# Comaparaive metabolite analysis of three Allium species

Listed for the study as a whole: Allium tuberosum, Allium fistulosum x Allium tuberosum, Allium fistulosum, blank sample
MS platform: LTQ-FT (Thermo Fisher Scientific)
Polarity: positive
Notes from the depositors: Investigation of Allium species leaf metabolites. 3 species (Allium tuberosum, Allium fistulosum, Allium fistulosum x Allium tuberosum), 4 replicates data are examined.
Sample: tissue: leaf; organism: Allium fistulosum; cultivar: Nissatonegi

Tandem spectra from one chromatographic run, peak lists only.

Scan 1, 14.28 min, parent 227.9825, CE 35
ion 95.063: 2.9, ion 100.038: 2.1, ion 130.032: 2.3, ion 133.130: 2.5, ion 155.957: 3.9, ion 165.986: 9.5, ion 169.133: 4.4, ion 177.969: 2.4, ion 179.976: 4.8, ion 181.866: 13.9, ion 184.059: 6.4, ion 186.872: 100.0, ion 200.034: 2.6, ion 204.994: 8.6, ion 206.756: 2.7, ion 210.248: 18.7, ion 211.271: 2.9, ion 212.022: 8.4, ion 212.903: 2.2, ion 219.038: 7.7

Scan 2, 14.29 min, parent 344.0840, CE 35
ion 103.043: 5.1, ion 149.083: 45.2, ion 159.964: 4.9, ion 161.010: 3.2, ion 178.062: 61.7, ion 179.108: 100.0

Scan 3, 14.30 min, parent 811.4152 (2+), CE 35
ion 665.805: 6.0, ion 666.585: 6.5, ion 679.809: 27.8, ion 680.480: 28.2, ion 722.687: 13.7, ion 727.562: 2.8, ion 728.609: 2.2, ion 736.565: 100.0, ion 737.475: 16.1, ion 788.114: 17.7, ion 789.074: 4.9, ion 793.208: 7.5, ion 794.067: 3.8, ion 802.026: 3.7, ion 994.411: 3.3, ion 1065.497: 7.0, ion 1066.547: 3.1, ion 1164.542: 14.8, ion 1165.500: 10.4, ion 1166.569: 2.3, ion 1221.552: 5.7, ion 1222.515: 3.1

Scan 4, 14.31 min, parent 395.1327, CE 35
ion 162.093: 2.0, ion 163.176: 2.4, ion 230.076: 5.1, ion 231.090: 5.9, ion 248.079: 12.1, ion 249.102: 13.1, ion 265.119: 58.7, ion 266.148: 100.0, ion 320.102: 5.7, ion 377.181: 3.2

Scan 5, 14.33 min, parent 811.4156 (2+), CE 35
ion 308.198: 3.0, ion 666.084: 13.2, ion 671.341: 2.1, ion 680.081: 53.1, ion 681.051: 7.1, ion 722.605: 12.1, ion 728.046: 4.9, ion 736.590: 100.0, ion 737.477: 16.9, ion 788.096: 18.5, ion 788.996: 4.2, ion 793.201: 6.4, ion 794.026: 4.9, ion 801.749: 7.0, ion 994.422: 3.2, ion 1065.464: 8.2, ion 1066.486: 4.2, ion 1164.542: 15.2, ion 1165.609: 10.5, ion 1166.633: 2.8, ion 1221.551: 6.0, ion 1222.538: 3.9

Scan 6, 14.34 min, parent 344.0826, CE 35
ion 103.104: 4.6, ion 149.005: 49.2, ion 160.015: 5.6, ion 160.989: 3.3, ion 178.098: 63.4, ion 179.057: 100.0

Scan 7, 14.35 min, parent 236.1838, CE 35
ion 151.024: 7.5, ion 166.097: 100.0, ion 221.164: 3.0

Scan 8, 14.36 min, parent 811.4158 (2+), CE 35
ion 666.000: 10.3, ion 667.006: 4.3, ion 680.070: 46.1, ion 681.124: 11.1, ion 722.585: 11.2, ion 723.536: 3.6, ion 727.697: 4.2, ion 736.590: 100.0, ion 737.502: 20.6, ion 788.095: 16.8, ion 789.075: 5.6, ion 793.102: 5.6, ion 793.981: 4.2, ion 801.662: 6.8, ion 994.464: 3.5, ion 1065.533: 5.1, ion 1066.483: 4.8, ion 1164.526: 15.3, ion 1165.564: 9.6, ion 1166.599: 3.6, ion 1221.554: 5.8, ion 1222.555: 4.4

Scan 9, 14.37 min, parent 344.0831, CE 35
ion 103.111: 6.3, ion 149.023: 46.7, ion 160.051: 4.9, ion 161.046: 2.8, ion 178.031: 69.1, ion 178.994: 100.0

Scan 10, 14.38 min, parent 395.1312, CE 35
ion 162.150: 2.2, ion 163.144: 3.3, ion 229.998: 3.4, ion 231.137: 5.4, ion 248.009: 13.2, ion 248.973: 11.5, ion 265.105: 59.1, ion 266.080: 100.0, ion 320.217: 4.6, ion 377.163: 2.6

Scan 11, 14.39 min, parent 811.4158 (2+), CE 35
ion 665.782: 10.9, ion 666.464: 11.7, ion 680.067: 74.6, ion 681.031: 13.8, ion 722.645: 21.1, ion 727.751: 9.1, ion 736.364: 100.0, ion 737.040: 96.2, ion 737.889: 7.0, ion 788.101: 27.3, ion 789.032: 7.6, ion 792.995: 6.4, ion 793.673: 8.9, ion 801.711: 10.5, ion 994.404: 5.4, ion 1065.468: 12.5, ion 1066.488: 5.7, ion 1164.565: 27.1, ion 1165.538: 14.5, ion 1166.519: 5.7, ion 1221.592: 8.6, ion 1222.571: 7.6

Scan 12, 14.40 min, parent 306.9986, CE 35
ion 130.109: 2.1, ion 265.883: 100.0, ion 282.740: 2.0

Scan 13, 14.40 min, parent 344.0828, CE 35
ion 103.121: 5.2, ion 149.086: 50.0, ion 160.083: 5.0, ion 161.132: 3.7, ion 178.079: 65.6, ion 179.019: 100.0, ion 326.144: 2.4

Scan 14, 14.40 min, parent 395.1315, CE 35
ion 162.163: 3.7, ion 163.196: 2.5, ion 229.958: 3.8, ion 231.073: 4.6, ion 247.103: 2.5, ion 248.083: 11.0, ion 249.105: 9.6, ion 265.095: 64.6, ion 266.045: 100.0, ion 320.145: 4.9, ion 377.250: 2.5

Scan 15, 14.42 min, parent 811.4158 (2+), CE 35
ion 308.115: 3.4, ion 665.776: 8.0, ion 666.565: 5.7, ion 679.788: 28.6, ion 680.516: 29.2, ion 722.535: 10.5, ion 727.781: 3.7, ion 736.636: 100.0, ion 737.537: 16.9, ion 788.119: 18.6, ion 789.095: 4.9, ion 793.173: 8.1, ion 794.081: 5.6, ion 801.795: 6.6, ion 994.453: 3.6, ion 1065.454: 7.3, ion 1066.491: 4.4, ion 1164.530: 16.4, ion 1165.559: 8.3, ion 1166.471: 3.4, ion 1221.567: 6.0, ion 1222.587: 4.1

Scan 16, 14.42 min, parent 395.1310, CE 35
ion 162.165: 2.8, ion 163.104: 2.7, ion 229.926: 3.9, ion 230.911: 6.2, ion 247.099: 2.1, ion 248.062: 11.9, ion 249.115: 10.6, ion 265.073: 54.7, ion 266.062: 100.0, ion 320.136: 5.6, ion 377.132: 3.1

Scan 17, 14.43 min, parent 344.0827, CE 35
ion 103.034: 4.3, ion 149.044: 46.2, ion 160.038: 3.8, ion 161.070: 2.7, ion 178.081: 62.3, ion 179.117: 100.0, ion 302.967: 2.0, ion 325.917: 2.4

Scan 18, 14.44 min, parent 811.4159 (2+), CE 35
ion 665.781: 13.8, ion 666.573: 11.6, ion 679.786: 40.6, ion 680.542: 45.2, ion 722.614: 17.3, ion 723.442: 5.5, ion 727.655: 6.1, ion 736.352: 100.0, ion 737.067: 94.2, ion 737.910: 5.6, ion 788.091: 32.4, ion 789.100: 7.5, ion 793.151: 16.4, ion 794.200: 7.5, ion 801.689: 11.2, ion 994.439: 7.0, ion 1065.527: 12.5, ion 1066.471: 6.7, ion 1164.560: 28.4, ion 1165.506: 19.9, ion 1221.537: 11.7, ion 1222.533: 7.5

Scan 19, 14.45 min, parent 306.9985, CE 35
ion 130.125: 2.6, ion 261.002: 4.7, ion 265.887: 100.0, ion 283.686: 5.2

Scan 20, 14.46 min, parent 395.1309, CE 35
ion 162.124: 2.0, ion 163.202: 2.7, ion 229.983: 3.8, ion 231.086: 4.4, ion 248.074: 9.5, ion 249.090: 11.2, ion 265.047: 57.2, ion 266.055: 100.0, ion 320.155: 5.4, ion 377.093: 3.0

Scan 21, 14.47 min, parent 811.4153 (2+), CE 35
ion 666.104: 21.3, ion 680.067: 76.8, ion 681.021: 14.5, ion 722.620: 15.3, ion 723.434: 4.0, ion 727.722: 5.1, ion 736.314: 73.8, ion 737.020: 100.0, ion 737.905: 6.1, ion 788.136: 28.4, ion 789.154: 8.0, ion 793.606: 10.2, ion 801.707: 10.3, ion 994.415: 5.6, ion 995.346: 4.0, ion 1065.443: 10.2, ion 1066.566: 6.4, ion 1164.544: 22.5, ion 1165.482: 16.8, ion 1166.515: 7.0, ion 1221.592: 9.9, ion 1222.519: 7.7

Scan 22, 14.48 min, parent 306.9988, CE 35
ion 130.065: 4.2, ion 261.171: 2.2, ion 265.885: 100.0, ion 275.742: 3.2, ion 283.005: 3.8, ion 283.781: 4.7, ion 288.958: 4.6, ion 298.701: 3.3

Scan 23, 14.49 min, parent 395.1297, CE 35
ion 162.071: 3.0, ion 229.958: 4.6, ion 231.052: 7.3, ion 248.041: 11.4, ion 249.047: 9.6, ion 265.088: 52.3, ion 266.102: 100.0, ion 320.128: 5.2, ion 377.120: 2.7

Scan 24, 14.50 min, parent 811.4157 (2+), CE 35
ion 308.206: 3.0, ion 666.020: 14.6, ion 667.026: 3.3, ion 680.060: 44.1, ion 681.020: 10.5, ion 722.662: 12.4, ion 728.058: 5.3, ion 736.591: 100.0, ion 737.510: 19.9, ion 788.066: 15.4, ion 788.917: 3.3, ion 793.135: 7.3, ion 801.677: 5.3, ion 994.398: 4.4, ion 1065.471: 5.3, ion 1066.473: 3.2, ion 1164.496: 15.2, ion 1165.507: 9.4, ion 1166.600: 3.7, ion 1221.675: 5.6, ion 1222.649: 3.3, ion 1223.668: 2.7

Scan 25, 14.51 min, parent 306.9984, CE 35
ion 130.051: 6.2, ion 261.100: 3.9, ion 265.887: 100.0, ion 269.714: 2.1, ion 289.019: 5.3, ion 298.063: 3.1, ion 298.679: 5.5

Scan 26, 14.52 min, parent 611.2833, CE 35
ion 195.099: 10.6, ion 196.209: 5.3, ion 236.068: 5.5, ion 237.222: 3.4, ion 365.213: 4.5, ion 366.262: 13.3, ion 367.230: 3.4, ion 368.176: 4.1, ion 369.169: 11.5, ion 397.305: 42.7, ion 398.284: 100.0, ion 399.275: 19.4, ion 436.158: 6.2, ion 437.114: 12.9, ion 448.216: 43.2, ion 449.185: 93.8, ion 450.292: 20.6, ion 577.429: 3.6, ion 578.295: 28.7, ion 579.363: 10.7, ion 592.225: 4.4, ion 593.331: 3.8

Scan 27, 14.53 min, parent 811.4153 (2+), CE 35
ion 666.051: 12.0, ion 679.841: 21.4, ion 680.497: 33.2, ion 681.547: 3.0, ion 722.381: 6.0, ion 723.099: 9.6, ion 727.701: 4.6, ion 736.584: 100.0, ion 737.529: 19.8, ion 788.206: 17.9, ion 789.007: 2.9, ion 793.182: 7.2, ion 793.997: 6.3, ion 801.756: 6.3, ion 994.483: 2.8, ion 1065.401: 6.1, ion 1066.464: 4.9, ion 1164.544: 13.2, ion 1165.570: 11.4, ion 1166.628: 3.5, ion 1221.575: 7.1, ion 1222.570: 4.7

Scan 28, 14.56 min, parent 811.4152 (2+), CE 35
ion 308.272: 2.5, ion 666.105: 14.1, ion 680.094: 45.5, ion 680.981: 9.9, ion 722.656: 11.3, ion 723.646: 2.7, ion 727.708: 3.2, ion 736.605: 100.0, ion 737.469: 18.8, ion 788.126: 15.4, ion 788.923: 4.1, ion 793.201: 8.6, ion 794.114: 4.2, ion 801.781: 6.0, ion 994.424: 3.5, ion 1065.485: 6.4, ion 1066.453: 3.7, ion 1164.573: 16.8, ion 1165.560: 8.2, ion 1166.575: 3.3, ion 1221.542: 7.1, ion 1222.642: 4.1

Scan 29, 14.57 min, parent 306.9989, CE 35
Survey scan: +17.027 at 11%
ion 261.111: 2.1, ion 265.857: 100.0

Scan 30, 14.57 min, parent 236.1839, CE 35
ion 86.103: 93.9, ion 87.098: 50.6, ion 151.114: 7.8, ion 166.080: 100.0, ion 221.089: 3.7
